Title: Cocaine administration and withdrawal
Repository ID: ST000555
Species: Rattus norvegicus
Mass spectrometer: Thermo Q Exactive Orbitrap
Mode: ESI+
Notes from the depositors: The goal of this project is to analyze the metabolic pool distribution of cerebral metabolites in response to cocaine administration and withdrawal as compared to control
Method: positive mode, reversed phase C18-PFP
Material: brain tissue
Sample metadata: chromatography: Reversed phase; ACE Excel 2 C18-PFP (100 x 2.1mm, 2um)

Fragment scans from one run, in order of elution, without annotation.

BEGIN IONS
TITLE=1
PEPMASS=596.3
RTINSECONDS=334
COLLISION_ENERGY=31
216.8 7
217.8 3
288.3 4
289.0 43
290.0 26
360.6 16
361.3 6
362.0 8
432.3 3
433.1 14
434.0 13
504.7 6
505.3 3
506.0 11
576.4 5
577.2 68
578.1 100
579.0 2
END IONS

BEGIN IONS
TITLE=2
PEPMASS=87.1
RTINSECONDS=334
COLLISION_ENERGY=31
55.1 100
57.1 8
69.1 66
END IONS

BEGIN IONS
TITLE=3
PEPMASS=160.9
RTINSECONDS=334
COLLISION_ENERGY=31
114.1 3
115.1 3
117.0 4
118.2 5
128.0 7
129.0 100
132.2 2
133.2 3
142.1 6
143.1 11
144.1 3
END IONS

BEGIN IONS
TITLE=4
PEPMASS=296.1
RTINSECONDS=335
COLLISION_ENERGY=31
109.2 2
165.1 3
223.2 2
243.3 6
261.2 14
263.2 3
277.3 2
279.2 100
END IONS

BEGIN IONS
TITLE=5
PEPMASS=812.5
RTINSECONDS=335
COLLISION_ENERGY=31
439.8 2
506.4 3
524.5 6
528.4 6
627.5 9
628.6 4
650.6 2
672.4 2
750.9 11
751.5 100
752.4 60
753.5 11
767.5 2
778.0 3
778.8 3
779.5 4
781.6 3
785.9 2
793.3 7
794.2 7
795.2 2
803.0 3
810.8 4
END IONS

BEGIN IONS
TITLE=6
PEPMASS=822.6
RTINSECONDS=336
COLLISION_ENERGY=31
524.6 6
536.3 19
541.4 3
552.8 4
593.6 7
595.5 4
639.4 13
677.3 3
755.4 7
757.7 4
760.5 9
761.5 50
762.8 26
763.6 100
782.3 8
785.3 5
786.3 3
787.2 6
788.6 5
789.3 24
790.4 9
791.2 3
793.0 5
794.7 4
802.8 7
803.7 13
804.6 13
813.6 4
END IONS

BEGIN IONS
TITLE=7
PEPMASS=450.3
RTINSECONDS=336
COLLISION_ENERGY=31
144.8 27
216.6 15
265.1 4
288.9 51
308.2 5
346.4 13
351.4 4
360.5 6
361.2 11
375.2 6
377.4 7
385.0 5
388.8 10
391.3 18
392.6 6
403.1 5
405.3 5
406.3 5
407.1 4
417.3 42
418.3 12
419.4 12
421.3 7
431.4 25
432.5 51
433.1 100
438.1 10
439.8 6
END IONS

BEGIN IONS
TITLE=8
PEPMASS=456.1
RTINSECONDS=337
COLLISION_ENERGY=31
437.3 2
439.0 100
END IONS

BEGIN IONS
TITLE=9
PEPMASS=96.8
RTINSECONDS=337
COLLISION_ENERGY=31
55.2 96
67.3 11
68.3 25
69.1 100
97.1 15
END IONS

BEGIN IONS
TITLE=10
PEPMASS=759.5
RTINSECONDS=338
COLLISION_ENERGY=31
281.1 6
504.7 3
541.3 4
552.8 2
571.8 3
576.5 3
613.6 10
617.9 2
618.6 3
682.3 9
683.6 2
685.6 44
686.6 18
687.6 8
692.8 2
698.4 11
699.3 4
700.5 4
714.7 2
721.3 3
725.7 5
726.6 3
727.3 4
740.2 5
741.4 100
757.6 6
END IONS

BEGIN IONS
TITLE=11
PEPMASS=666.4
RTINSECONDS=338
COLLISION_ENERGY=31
216.7 14
288.3 15
289.1 62
359.9 4
360.9 30
431.1 7
432.1 6
433.0 33
504.9 27
576.5 9
577.1 7
648.3 10
649.0 100
END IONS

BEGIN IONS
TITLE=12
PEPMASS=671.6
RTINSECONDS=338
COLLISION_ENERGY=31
199.0 12
217.9 13
289.7 14
291.2 71
295.3 8
349.2 77
362.8 19
367.3 11
377.8 28
388.6 14
398.0 43
427.4 20
431.3 22
432.1 21
489.4 11
506.7 10
508.9 33
541.4 29
595.8 21
599.5 100
600.4 47
625.4 29
627.9 24
639.1 23
652.6 92
653.4 73
654.3 63
658.6 26
END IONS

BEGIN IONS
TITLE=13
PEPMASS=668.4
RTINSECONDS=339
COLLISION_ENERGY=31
216.0 3
216.8 8
217.9 3
288.4 5
289.0 42
289.9 31
360.7 17
361.9 16
431.2 5
432.0 3
432.9 16
434.0 19
504.5 5
505.2 7
506.1 16
576.3 3
577.1 4
578.0 14
649.4 19
650.1 100
END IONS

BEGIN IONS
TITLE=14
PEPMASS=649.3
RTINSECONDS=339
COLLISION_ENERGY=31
311.1 16
329.5 18
343.3 48
344.2 27
428.8 18
516.6 20
535.2 33
558.5 14
572.3 17
578.1 14
585.3 27
587.6 17
589.0 21
591.9 15
598.3 15
603.7 15
604.4 22
607.6 14
612.3 22
616.0 27
617.0 46
621.4 28
623.2 16
630.5 30
631.6 79
632.6 20
647.7 37
649.5 100
END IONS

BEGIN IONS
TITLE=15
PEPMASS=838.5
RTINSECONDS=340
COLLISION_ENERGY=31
506.4 34
524.3 73
551.3 10
554.4 88
575.4 7
603.7 7
605.2 9
612.7 7
620.0 8
655.5 8
673.8 7
720.8 10
733.2 7
756.0 16
756.6 10
759.6 8
777.5 100
778.7 28
779.4 7
792.0 15
798.7 9
804.3 7
805.6 66
806.5 11
813.9 10
819.1 8
823.3 12
831.8 7
END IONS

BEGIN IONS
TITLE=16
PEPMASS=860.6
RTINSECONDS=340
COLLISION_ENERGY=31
677.5 11
801.4 100
802.4 4
END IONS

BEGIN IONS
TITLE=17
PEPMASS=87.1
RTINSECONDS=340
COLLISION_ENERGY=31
55.1 100
57.1 6
69.2 82
END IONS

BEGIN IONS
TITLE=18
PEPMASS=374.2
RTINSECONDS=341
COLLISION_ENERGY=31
154.2 8
219.1 9
263.3 10
271.5 14
283.3 8
291.8 8
297.2 7
299.2 8
303.2 9
313.1 41
316.9 10
324.4 8
327.1 16
328.4 17
329.0 17
331.2 16
339.2 18
341.1 100
342.4 17
343.1 31
345.1 34
346.0 9
355.4 62
356.6 51
357.3 48
359.0 7
364.4 18
374.2 15
END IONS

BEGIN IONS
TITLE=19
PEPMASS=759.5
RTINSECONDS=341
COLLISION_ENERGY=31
365.1 2
412.1 2
456.3 3
682.4 5
698.6 2
715.2 3
726.3 2
739.5 2
741.5 100
742.6 2
END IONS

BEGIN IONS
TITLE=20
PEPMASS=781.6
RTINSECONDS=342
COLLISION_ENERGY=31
598.6 4
722.5 100
723.6 24
END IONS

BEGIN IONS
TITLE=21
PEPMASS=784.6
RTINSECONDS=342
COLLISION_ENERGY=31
579.6 2
601.4 11
602.5 4
723.0 19
723.6 74
724.7 37
725.4 100
726.5 29
END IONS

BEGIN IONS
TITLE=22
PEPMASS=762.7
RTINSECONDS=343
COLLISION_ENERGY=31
410.3 5
430.6 6
444.4 15
450.7 11
477.5 7
478.5 23
496.5 10
506.3 11
507.1 7
524.4 21
560.1 5
579.4 6
587.3 10
591.6 5
617.9 4
630.0 10
660.6 9
662.0 11
683.1 8
684.7 11
694.4 8
697.5 8
726.6 7
739.7 6
742.6 100
743.6 46
744.5 10
745.8 5
END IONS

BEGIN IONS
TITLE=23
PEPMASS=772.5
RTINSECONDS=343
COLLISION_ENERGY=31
397.6 25
507.4 21
510.4 100
576.6 33
589.7 23
609.4 28
629.0 33
629.7 29
631.1 35
655.1 22
680.0 30
685.6 23
696.6 25
697.6 27
698.8 21
706.6 26
710.2 45
711.6 47
739.6 40
741.0 91
741.7 68
744.2 25
751.1 23
753.4 24
754.6 39
757.0 22
762.1 22
772.7 21
END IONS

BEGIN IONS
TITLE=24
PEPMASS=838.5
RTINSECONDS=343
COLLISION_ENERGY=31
297.3 15
406.9 16
473.1 11
506.4 73
519.5 9
524.5 89
554.4 100
555.5 10
570.9 11
600.3 14
609.7 12
631.0 12
655.3 13
678.8 11
696.1 24
712.9 9
764.6 10
771.4 10
777.8 55
778.5 16
779.7 11
787.3 11
788.4 15
790.9 24
793.4 12
802.0 17
805.0 43
819.1 37
END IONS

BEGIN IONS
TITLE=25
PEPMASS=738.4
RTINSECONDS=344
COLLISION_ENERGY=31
216.3 3
217.1 2
288.3 14
288.9 95
359.9 7
361.0 36
431.2 5
432.1 7
433.0 52
503.3 3
504.0 6
505.0 41
576.1 3
577.0 23
647.6 4
648.9 20
719.8 4
720.4 4
721.1 100
END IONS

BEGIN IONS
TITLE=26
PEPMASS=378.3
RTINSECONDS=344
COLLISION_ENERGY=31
144.5 4
145.2 10
181.0 20
188.7 5
189.4 5
215.3 2
216.7 32
224.4 10
225.2 19
260.4 3
261.1 14
288.2 2
288.9 15
345.3 6
346.3 5
359.3 3
360.9 100
END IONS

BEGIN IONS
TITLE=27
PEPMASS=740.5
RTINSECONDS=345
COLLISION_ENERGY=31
216.7 4
288.3 11
289.0 70
290.0 23
360.8 33
362.0 11
431.6 6
432.3 11
433.0 40
434.0 18
503.4 3
504.1 3
504.8 38
506.0 19
574.8 2
575.7 4
576.3 4
577.0 22
578.0 10
648.3 5
649.1 13
650.1 10
720.5 22
721.2 100
722.1 82
END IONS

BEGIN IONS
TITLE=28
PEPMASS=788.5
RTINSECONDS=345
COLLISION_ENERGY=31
281.1 5
353.2 3
478.5 4
504.7 11
506.3 3
507.5 3
522.5 3
524.6 13
569.8 10
577.6 4
581.7 5
603.1 8
640.7 7
647.0 3
669.2 3
702.8 5
709.8 4
726.6 23
727.5 74
728.5 8
754.3 3
755.8 6
764.8 3
768.5 100
769.5 42
770.2 19
777.3 6
778.7 7
END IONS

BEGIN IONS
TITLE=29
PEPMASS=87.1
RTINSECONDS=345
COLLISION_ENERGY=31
55.1 100
57.2 13
69.2 71
87.0 2
END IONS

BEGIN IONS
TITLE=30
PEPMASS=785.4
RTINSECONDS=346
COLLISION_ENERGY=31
371.5 2
599.6 3
601.5 8
602.4 4
723.4 5
724.6 41
725.4 100
726.5 42
766.1 3
767.5 49
END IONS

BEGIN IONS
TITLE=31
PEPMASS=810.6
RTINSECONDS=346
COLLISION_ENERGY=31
605.6 3
627.4 12
628.6 4
749.5 62
750.7 23
751.5 100
752.4 29
END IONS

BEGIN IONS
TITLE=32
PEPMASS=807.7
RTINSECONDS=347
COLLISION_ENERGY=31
624.6 4
748.5 100
749.6 18
END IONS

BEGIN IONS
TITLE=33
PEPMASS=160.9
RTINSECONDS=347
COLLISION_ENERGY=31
117.0 2
128.0 4
129.0 100
142.1 3
143.1 7
END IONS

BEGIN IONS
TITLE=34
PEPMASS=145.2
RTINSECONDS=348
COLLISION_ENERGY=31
85.1 100
86.1 6
99.1 2
103.2 5
127.1 44
END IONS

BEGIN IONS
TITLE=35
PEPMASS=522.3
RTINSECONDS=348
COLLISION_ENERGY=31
177.1 13
257.0 9
283.0 10
285.0 17
363.1 10
372.0 10
381.6 11
413.3 10
419.2 9
438.8 9
447.2 18
461.0 31
462.0 24
463.1 11
465.0 16
471.3 10
475.1 25
477.6 29
478.6 12
479.4 16
489.4 100
490.4 27
491.3 17
493.5 9
503.4 92
504.4 36
505.3 31
512.8 11
END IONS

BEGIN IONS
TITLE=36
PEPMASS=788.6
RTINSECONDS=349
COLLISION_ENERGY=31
226.2 7
295.1 18
359.3 10
478.5 24
496.1 10
504.3 100
505.2 23
506.3 37
524.6 82
532.6 5
581.2 6
603.6 3
604.5 18
605.3 4
610.3 19
643.4 6
677.4 11
684.8 17
693.4 26
709.5 20
711.3 13
725.4 36
728.5 3
752.5 4
756.9 10
768.6 31
769.9 27
771.7 6
END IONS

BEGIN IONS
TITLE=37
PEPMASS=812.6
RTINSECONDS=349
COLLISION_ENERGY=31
627.5 7
628.5 6
751.4 100
752.4 72
753.4 16
END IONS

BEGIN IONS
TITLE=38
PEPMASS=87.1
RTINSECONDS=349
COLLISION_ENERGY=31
55.0 100
57.1 10
69.1 88
END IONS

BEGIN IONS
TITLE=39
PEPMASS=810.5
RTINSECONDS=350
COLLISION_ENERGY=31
288.9 2
605.5 2
627.5 11
628.5 3
749.6 7
751.4 100
752.5 21
END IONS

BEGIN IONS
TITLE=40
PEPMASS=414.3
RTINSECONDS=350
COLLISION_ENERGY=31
189.3 13
216.4 15
242.3 10
289.4 12
295.2 14
301.2 96
313.3 8
321.2 40
322.2 22
353.1 22
354.2 9
355.2 10
367.2 20
369.2 33
370.5 12
371.3 100
381.4 25
382.4 16
383.3 27
384.2 8
385.1 24
387.1 27
389.2 27
395.4 23
396.2 20
397.0 21
403.2 11
404.4 19
END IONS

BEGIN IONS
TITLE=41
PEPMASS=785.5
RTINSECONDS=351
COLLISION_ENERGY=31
228.8 5
267.3 5
450.4 4
471.6 5
519.1 3
521.6 3
522.2 5
594.0 4
602.5 3
643.1 5
683.3 6
686.7 5
713.0 4
723.8 6
724.8 24
725.7 18
726.5 6
737.9 6
741.2 4
742.0 5
751.4 3
752.5 5
754.9 9
758.0 3
763.6 4
767.5 100
774.8 3
783.5 3
END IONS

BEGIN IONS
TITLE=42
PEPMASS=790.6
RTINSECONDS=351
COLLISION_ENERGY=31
349.3 4
450.5 19
504.7 73
506.2 17
507.4 11
522.1 3
522.7 16
524.4 100
525.4 2
526.6 4
605.8 3
728.8 5
732.8 5
740.0 3
753.7 3
771.6 5
END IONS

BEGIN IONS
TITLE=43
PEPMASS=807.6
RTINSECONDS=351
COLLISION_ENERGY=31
624.6 5
748.5 100
749.5 19
END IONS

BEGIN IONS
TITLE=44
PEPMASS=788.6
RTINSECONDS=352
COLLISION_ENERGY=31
227.2 15
429.1 8
448.4 11
496.5 17
504.3 61
506.4 48
524.4 81
542.6 10
585.7 4
602.2 11
605.5 4
607.0 8
709.4 43
714.8 35
727.1 14
730.7 27
755.4 34
768.6 100
769.3 26
770.5 18
END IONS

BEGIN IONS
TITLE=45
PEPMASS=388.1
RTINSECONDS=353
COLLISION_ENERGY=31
172.1 9
257.2 8
296.5 14
297.5 7
313.2 6
316.0 6
324.6 9
327.0 28
327.9 8
329.1 16
339.1 21
341.2 15
342.6 11
343.9 6
345.0 6
353.0 17
355.0 33
356.0 27
357.2 18
359.0 99
360.1 8
361.1 6
369.6 11
370.6 27
371.3 100
372.3 7
374.3 7
376.8 13
END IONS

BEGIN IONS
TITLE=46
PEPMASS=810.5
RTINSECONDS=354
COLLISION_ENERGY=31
627.5 10
628.6 3
748.6 4
749.5 20
751.4 100
752.4 19
END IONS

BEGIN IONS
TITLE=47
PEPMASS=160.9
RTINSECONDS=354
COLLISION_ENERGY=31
129.0 100
143.0 5
END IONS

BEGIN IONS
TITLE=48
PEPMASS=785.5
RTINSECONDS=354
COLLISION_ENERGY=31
708.3 9
725.4 3
735.9 3
753.3 2
767.5 100
774.1 2
END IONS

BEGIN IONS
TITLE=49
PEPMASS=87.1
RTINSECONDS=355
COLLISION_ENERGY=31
55.1 100
57.0 10
59.2 3
69.1 91
END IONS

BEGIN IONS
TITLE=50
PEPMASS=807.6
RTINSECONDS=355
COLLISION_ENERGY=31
624.6 4
748.5 100
749.6 13
END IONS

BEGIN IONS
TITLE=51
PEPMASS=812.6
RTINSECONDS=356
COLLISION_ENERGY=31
417.4 20
627.5 6
628.5 4
750.9 7
751.5 100
752.4 48
753.4 10
793.5 9
794.5 3
END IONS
